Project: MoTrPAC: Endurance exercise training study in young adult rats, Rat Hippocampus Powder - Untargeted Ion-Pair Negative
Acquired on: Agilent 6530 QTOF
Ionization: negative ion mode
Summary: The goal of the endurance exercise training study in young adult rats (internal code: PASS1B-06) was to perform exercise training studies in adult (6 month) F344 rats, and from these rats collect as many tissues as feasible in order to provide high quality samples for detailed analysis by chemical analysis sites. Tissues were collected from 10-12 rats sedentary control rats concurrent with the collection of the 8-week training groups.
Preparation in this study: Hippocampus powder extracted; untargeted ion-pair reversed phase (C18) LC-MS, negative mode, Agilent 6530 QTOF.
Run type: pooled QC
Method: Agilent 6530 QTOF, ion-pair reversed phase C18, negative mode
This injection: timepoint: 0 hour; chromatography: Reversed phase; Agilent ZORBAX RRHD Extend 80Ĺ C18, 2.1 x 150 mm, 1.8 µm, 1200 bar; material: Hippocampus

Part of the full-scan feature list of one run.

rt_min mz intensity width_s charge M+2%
14.86 655.307 1.3e3 7 - -
14.86 495.297 1.3e3 11 - -
14.86 660.346 1.0e3 6 - -
14.86 577.142 9.3e2 4 - -
14.88 553.330 1.7e3 7 - -
14.93 59.011 3.7e3 5 - -
14.93 1071.465 3.4e3 5 - -
14.93 467.279 1.3e3 4 - -
14.93 557.257 1.2e3 5 - -
14.96 664.249 2.1e3 4 - -
14.96 667.223 1.2e3 6 - -
14.98 691.263 3.6e3 4 - -
14.98 827.431 1.1e3 7 - -
15.01 570.286 4.2e3 15 - -
15.03 362.237 2.7e3 6 - -
15.03 1030.209 2.6e3 5 - -
15.03 720.422 2.2e3 4 - -
15.03 776.278 2.1e3 4 - -
15.03 494.333 2.1e3 17 - -
15.03 493.338 1.8e3 14 - -
15.03 882.532 1.8e3 5 - -
15.03 495.139 1.6e3 8 - -
15.03 590.391 1.4e3 4 - -
15.03 799.432 1.2e3 10 - -
15.03 665.094 1.2e3 7 - -
15.03 543.306 1.2e3 9 - -
15.03 708.350 1.2e3 4 - -
15.03 469.030 1.1e3 8 - -
15.03 864.483 9.9e2 4 - -
15.03 1054.206 9.9e2 4 - -
15.03 1038.016 9.6e2 13 - -
15.03 692.309 9.3e2 7 - -
15.03 728.381 8.9e2 9 - -
15.05 337.206 2.9e3 5 - -
15.05 389.309 2.6e3 47 - -
15.05 554.301 1.8e3 14 - -
15.05 497.316 1.6e3 20 - -
15.05 666.302 1.2e3 6 - -
15.05 475.328 1.2e3 24 - -
15.05 758.424 1.1e3 5 - -
15.05 1104.000 1.0e3 11 - -
15.05 540.331 9.5e2 8 - -
15.06 682.284 4.2e3 7 1 -
15.06 568.256 3.3e3 5 - -
15.06 594.133 2.5e3 11 - -
15.06 421.204 2.2e3 6 - -
15.06 679.109 2.0e3 12 1 -
15.06 849.066 1.6e3 12 - -
15.06 679.307 1.6e3 6 - -
15.06 934.043 1.4e3 12 - -
15.06 797.421 1.3e3 11 - -
15.06 660.354 1.3e3 15 - -
15.06 946.231 1.2e3 5 - -
15.06 486.877 1.2e3 15 - -
15.06 967.511 1.2e3 6 - -
15.06 836.254 1.1e3 6 - -
15.06 663.325 9.5e2 6 - -
15.06 519.366 9.1e2 6 - -
15.06 883.617 8.8e2 20 - -
15.08 509.155 2.7e3 12 1 -
15.08 767.260 2.0e3 5 - -
15.08 653.231 1.8e3 6 - -
15.08 575.374 1.7e3 30 - -
15.08 1019.020 1.5e3 11 - -
15.08 852.237 1.5e3 4 - -
15.08 495.299 1.3e3 7 - -
15.08 472.004 1.1e3 24 - -
15.08 738.205 1.1e3 5 - -
15.08 526.461 1.0e3 4 - -
15.08 566.101 9.1e2 6 - -
15.10 405.261 3.1e3 6 - -
15.10 911.763 2.7e3 16 - -
15.10 571.854 2.4e3 14 - -
15.10 647.322 2.3e3 6 1 -
15.10 342.266 2.2e3 6 - -
15.10 671.354 2.0e3 8 - -
15.10 764.088 1.7e3 12 - -
15.10 307.195 1.6e3 5 - -
15.10 316.921 1.6e3 8 - -
15.10 711.385 1.5e3 10 1 -
15.10 565.279 1.3e3 8 - -
15.10 396.147 1.2e3 7 - -
15.10 975.497 1.2e3 5 1 -
15.10 112.986 1.1e3 31 - -
15.10 542.302 1.0e3 12 - -
15.10 921.228 9.0e2 10 - -
15.10 1123.000 8.9e2 17 - -
15.10 724.405 8.8e2 5 - -
15.11 727.378 1.5e3 12 - -
15.11 708.407 1.3e3 14 - -
15.11 508.223 1.2e3 9 - -
15.11 556.310 1.1e3 5 - -
15.11 460.306 1.1e3 5 - -
15.11 753.394 9.4e2 19 - -
15.13 544.289 2.4e3 8 - -
15.13 834.531 1.6e3 8 - -
15.13 1137.631 1.3e3 5 - -
15.13 983.212 1.2e3 5 - -
15.13 765.395 1.0e3 19 - -
15.13 882.618 9.6e2 24 - -
15.13 798.424 9.4e2 7 - -
15.15 639.324 3.6e3 7 - -
15.15 573.423 3.1e3 5 1 -
15.15 629.245 2.3e3 6 - -
15.15 643.303 2.3e3 7 1 -
15.15 714.221 1.8e3 5 - -
15.15 388.254 1.8e3 6 - -
15.15 401.899 1.5e3 18 - -
15.15 1052.651 1.4e3 5 - -
15.15 799.198 1.4e3 7 - -
15.15 608.353 1.3e3 10 - -
15.15 491.320 1.2e3 10 - -
15.15 720.411 9.1e2 4 - -
15.15 919.506 8.9e2 7 - -
15.16 591.292 4.2e3 6 - -
15.16 764.225 4.1e3 5 1 -
15.16 381.233 2.4e3 6 - -
15.16 934.179 2.2e3 6 - -
15.16 697.364 1.7e3 4 - -
15.16 676.272 1.7e3 5 - -
15.16 569.323 1.6e3 9 - -
15.16 1104.133 1.6e3 7 - -
15.16 1189.111 1.5e3 5 - -
15.16 657.278 1.4e3 7 - -
15.16 1004.621 1.4e3 5 1 -
15.16 1089.600 1.4e3 6 - -
15.16 673.297 1.1e3 6 - -
15.16 884.176 9.8e2 5 - -
15.18 849.201 2.8e3 8 - -
15.18 1166.695 2.6e3 16 - -
15.18 1019.156 2.0e3 6 - -
15.18 737.399 1.2e3 12 - -
15.18 368.280 9.5e2 5 - -
15.20 743.410 2.9e3 7 1 -
15.20 826.787 2.9e3 16 - -
15.20 741.397 1.7e3 10 1 -
15.20 554.008 1.4e3 13 - -
15.20 646.371 1.2e3 7 - -
15.20 694.394 1.0e3 12 - -
15.20 474.978 9.9e2 15 - -
15.21 1081.719 2.9e3 15 - -
15.21 425.258 1.9e3 5 - -
15.21 822.612 1.6e3 25 - -
15.21 779.410 1.2e3 9 1 -
15.21 431.280 1.0e3 5 - -
15.23 656.832 3.0e3 16 - -
15.23 996.741 2.9e3 17 - -
15.23 924.372 2.6e3 6 1 -
15.23 716.258 2.6e3 6 - -
15.23 458.349 2.1e3 5 - -
15.23 886.212 2.1e3 5 - -
15.23 570.331 1.6e3 19 - -
15.23 611.271 1.5e3 11 - -
15.23 469.284 1.5e3 8 - -
15.23 1093.204 1.2e3 4 - -
15.23 818.202 1.2e3 4 - -
15.23 432.216 1.1e3 6 - -
15.23 545.280 1.0e3 14 - -
15.23 709.369 9.5e2 10 - -
15.23 632.349 9.1e2 5 - -
15.25 753.293 4.0e3 6 - -
15.25 838.270 3.2e3 6 - -
15.25 923.247 3.1e3 4 - -
15.25 684.409 3.0e3 11 - -
15.25 527.337 2.8e3 6 - -
15.25 670.394 2.6e3 11 1 -
15.25 801.234 2.3e3 5 - -
15.25 648.252 1.9e3 6 - -
15.25 772.361 1.8e3 7 - -
15.25 723.383 1.7e3 11 - -
15.25 543.327 1.7e3 7 - -
15.25 568.321 1.6e3 8 - -
15.25 760.427 1.5e3 5 - -
15.25 1056.168 1.5e3 5 - -
15.25 971.192 1.5e3 6 - -
15.25 390.312 1.4e3 20 - -
15.25 549.321 1.3e3 4 - -
15.25 1141.146 1.2e3 8 - -
15.25 491.324 1.2e3 20 - -
15.25 495.302 1.1e3 23 - -
15.25 656.371 1.0e3 7 - -
15.25 564.275 1.0e3 4 - -
15.25 740.431 1.0e3 13 - -
15.25 942.315 9.5e2 4 - -
15.25 576.376 9.3e2 16 - -
15.25 767.409 9.2e2 17 - -
15.26 631.336 1.9e3 7 - -
15.26 628.360 1.8e3 15 - -
15.26 792.187 1.8e3 4 - -
15.26 707.212 1.7e3 7 - -
15.26 461.320 1.5e3 5 - -
15.26 1178.177 1.4e3 4 - -
15.26 776.433 9.8e2 11 - -
15.26 1026.317 9.4e2 6 - -
15.28 534.282 2.3e3 7 - -
15.28 652.384 2.0e3 7 - -
15.28 622.233 2.0e3 4 1 -
15.28 568.332 1.6e3 13 - -
15.28 877.163 1.0e3 8 - -
15.28 962.502 9.4e2 8 - -
